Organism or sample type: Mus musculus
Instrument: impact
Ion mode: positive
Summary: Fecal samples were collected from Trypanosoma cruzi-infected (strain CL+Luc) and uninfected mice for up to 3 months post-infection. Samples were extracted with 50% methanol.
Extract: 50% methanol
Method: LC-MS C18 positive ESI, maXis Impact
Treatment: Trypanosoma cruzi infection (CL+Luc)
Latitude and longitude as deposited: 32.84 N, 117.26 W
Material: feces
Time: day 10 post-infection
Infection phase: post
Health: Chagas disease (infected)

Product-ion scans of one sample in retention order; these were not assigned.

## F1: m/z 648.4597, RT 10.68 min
mz = [117.094, 175.135, 331.209, 380.246, 389.250, 409.266, 438.286, 447.292, 467.312, 496.332, 505.333, 563.375, 621.420, 645.425]
relInt = [67, 39, 36, 45, 64, 64, 70, 100, 61, 47, 89, 58, 67, 35]

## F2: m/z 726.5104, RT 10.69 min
mz = [117.093, 175.134, 391.231, 410.258, 439.279, 447.288, 468.294, 497.325, 505.334, 526.339, 555.360, 679.454, 711.483, 724.988]
relInt = [92, 79, 71, 83, 74, 89, 80, 75, 75, 87, 77, 69, 79, 100]

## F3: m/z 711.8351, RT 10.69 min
mz = [99.083, 117.094, 388.242, 389.252, 417.267, 447.287, 467.308, 504.324, 505.336, 621.418, 662.780, 679.458, 709.979, 710.234]
relInt = [21, 26, 22, 26, 24, 28, 27, 24, 28, 26, 23, 23, 72, 100]

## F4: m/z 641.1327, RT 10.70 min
mz = [117.095, 331.210, 380.248, 389.252, 409.267, 409.772, 438.289, 438.789, 447.292, 467.310, 467.812, 496.328, 505.331, 525.350]
relInt = [57, 34, 74, 90, 100, 37, 100, 49, 74, 81, 32, 60, 55, 43]

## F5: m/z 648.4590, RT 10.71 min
mz = [117.094, 380.244, 389.251, 409.265, 438.288, 447.290, 467.308, 496.327, 505.331, 563.374, 621.417, 645.425, 645.673, 645.928]
relInt = [57, 49, 91, 67, 81, 100, 69, 45, 76, 73, 86, 68, 63, 47]

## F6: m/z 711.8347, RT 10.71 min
mz = [117.094, 389.248, 438.287, 446.284, 447.288, 475.304, 496.329, 504.322, 505.332, 563.372, 621.419, 679.458, 709.980, 710.232]
relInt = [34, 25, 25, 26, 26, 32, 27, 30, 29, 29, 35, 24, 64, 100]

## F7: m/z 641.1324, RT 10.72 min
mz = [117.094, 175.135, 351.224, 380.247, 389.250, 409.267, 438.286, 447.292, 467.309, 467.808, 496.330, 496.828, 505.333, 525.347]
relInt = [57, 37, 43, 64, 53, 100, 86, 70, 64, 34, 61, 37, 54, 40]

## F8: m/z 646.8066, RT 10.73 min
mz = [117.094, 175.135, 380.244, 389.249, 409.268, 438.286, 438.790, 447.290, 467.308, 496.329, 505.333, 563.373, 621.418, 643.766]
relInt = [47, 43, 52, 97, 77, 75, 50, 100, 87, 57, 84, 88, 93, 44]

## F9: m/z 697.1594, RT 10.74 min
mz = [117.094, 175.135, 389.249, 424.275, 447.290, 453.292, 496.333, 505.340, 511.333, 563.374, 648.439, 677.452, 678.129, 679.452]
relInt = [90, 72, 100, 72, 68, 74, 69, 72, 63, 70, 68, 98, 66, 76]

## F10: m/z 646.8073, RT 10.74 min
mz = [117.094, 380.246, 389.250, 409.266, 438.288, 447.292, 467.309, 467.809, 496.330, 505.337, 525.349, 563.373, 621.417, 643.769]
relInt = [36, 46, 61, 52, 59, 100, 48, 41, 50, 63, 36, 69, 75, 39]

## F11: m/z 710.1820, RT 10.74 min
mz = [389.249, 417.263, 446.285, 447.293, 475.305, 504.331, 505.332, 533.350, 621.418, 679.464, 706.476, 706.808, 707.139, 707.471]
relInt = [29, 32, 33, 28, 26, 26, 26, 28, 30, 26, 63, 100, 73, 28]

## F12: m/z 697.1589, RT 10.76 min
mz = [117.094, 175.136, 380.246, 389.254, 409.267, 424.271, 438.288, 447.291, 453.291, 482.315, 505.334, 511.334, 621.417, 679.456]
relInt = [97, 69, 79, 86, 77, 84, 76, 100, 94, 85, 75, 85, 71, 97]
